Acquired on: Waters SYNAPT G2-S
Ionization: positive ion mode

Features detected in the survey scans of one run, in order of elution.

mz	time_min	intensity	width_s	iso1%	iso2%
318.868	0.90	9.0e1	13	-	-
217.957	0.90	8.7e1	12	-	-
197.987	0.93	1.4e2	16	-	-
143.040	0.93	9.2e1	15	-	-
211.940	0.94	1.8e2	19	-	-
268.911	0.94	1.7e2	27	-	-
287.887	0.94	1.3e2	10	-	-
186.964	0.94	1.2e2	29	-	-
232.927	0.94	1.2e2	9	-	-
225.132	0.94	1.0e2	21	-	-
203.106	0.94	8.7e1	11	-	-
242.886	0.96	1.4e2	9	-	-
209.928	0.96	1.4e2	26	-	-
153.003	0.96	1.2e2	40	-	-
263.871	0.96	1.0e2	17	-	-
172.975	0.96	9.4e1	5	-	-
132.004	0.98	1.6e2	26	-	-
196.002	0.98	1.5e2	89	-	-
194.938	0.98	1.4e2	21	-	-
183.932	0.98	1.3e2	11	-	-
259.898	0.98	1.2e2	7	-	-
275.890	0.98	1.1e2	35	-	-
281.050	0.98	1.0e2	14	-	-
262.863	0.99	1.4e2	13	-	-
193.942	0.99	1.3e2	15	-	-
156.889	0.99	1.1e2	34	-	-
194.906	0.99	1.1e2	9	-	-
230.958	0.99	1.1e2	13	-	-
224.926	0.99	9.9e1	19	-	-
195.122	1.01	2.2e2	8	-	-
267.951	1.01	1.8e2	44	-	-
134.039	1.01	1.4e2	28	-	-
337.868	1.01	1.2e2	7	-	-
174.933	1.01	8.6e1	14	-	-
124.956	1.03	1.4e2	21	-	-
206.930	1.03	1.2e2	15	-	-
244.867	1.03	9.0e1	22	-	-
258.150	1.03	8.4e1	12	-	-
177.948	1.04	2.0e2	41	-	-
286.889	1.04	1.4e2	25	-	-
254.867	1.04	1.2e2	8	-	-
212.963	1.04	1.0e2	36	-	-
234.934	1.04	1.0e2	5	-	-
285.873	1.04	9.0e1	15	-	-
177.956	1.07	1.4e2	18	-	-
261.890	1.07	1.3e2	7	-	-
236.877	1.07	1.0e2	16	-	-
250.952	1.07	9.8e1	8	-	-
128.020	1.07	8.9e1	8	-	-
313.904	1.07	8.7e1	18	-	-
186.924	1.09	1.5e2	68	-	-
145.990	1.09	1.5e2	58	-	-
172.986	1.09	1.3e2	20	-	-
286.923	1.09	1.3e2	7	-	-
182.986	1.09	1.2e2	21	-	-
336.863	1.09	1.1e2	24	-	-
183.097	1.09	1.0e2	12	-	-
155.154	1.09	9.6e1	31	-	-
268.926	1.11	1.3e2	10	-	-
247.890	1.11	1.2e2	9	-	-
189.938	1.11	1.1e2	24	-	-
132.959	1.11	1.1e2	14	-	-
165.983	1.11	1.1e2	42	-	-
186.185	1.11	1.1e2	10	-	-
107.951	1.11	1.0e2	13	-	-
190.934	1.12	3.1e2	36	-	-
276.900	1.12	1.7e2	42	-	-
264.874	1.12	1.4e2	11	-	-
328.873	1.12	1.4e2	13	-	-
274.877	1.12	1.3e2	16	-	-
201.924	1.12	1.2e2	17	-	-
279.865	1.12	1.1e2	33	-	-
126.967	1.12	1.1e2	5	-	-
287.890	1.12	9.5e1	10	-	-
298.882	1.12	8.9e1	7	-	-
142.960	1.14	2.3e2	19	-	-
210.953	1.14	1.3e2	7	-	-
244.093	1.14	1.2e2	23	-	-
212.017	1.14	9.8e1	12	-	-
260.887	1.14	9.6e1	10	-	-
205.931	1.14	9.3e1	12	-	-
257.965	1.16	2.3e2	8	-	-
259.891	1.16	2.1e2	8	-	-
197.988	1.16	1.5e2	31	-	-
249.937	1.16	1.3e2	9	-	-
195.119	1.16	1.3e2	17	-	-
112.052	1.16	1.3e2	42	-	-
191.919	1.16	1.3e2	13	-	-
191.143	1.16	1.2e2	66	-	-
199.941	1.16	1.2e2	8	-	-
189.960	1.16	1.0e2	31	-	-
160.916	1.16	9.9e1	25	-	-
181.926	1.16	8.8e1	11	-	-
167.917	1.17	1.8e2	42	-	-
184.957	1.17	1.2e2	23	-	-
263.866	1.17	1.0e2	9	-	-
252.876	1.17	8.9e1	12	-	-
251.123	1.17	8.5e1	7	-	-
225.131	1.17	8.2e1	11	-	-
262.861	1.19	1.6e2	17	-	-
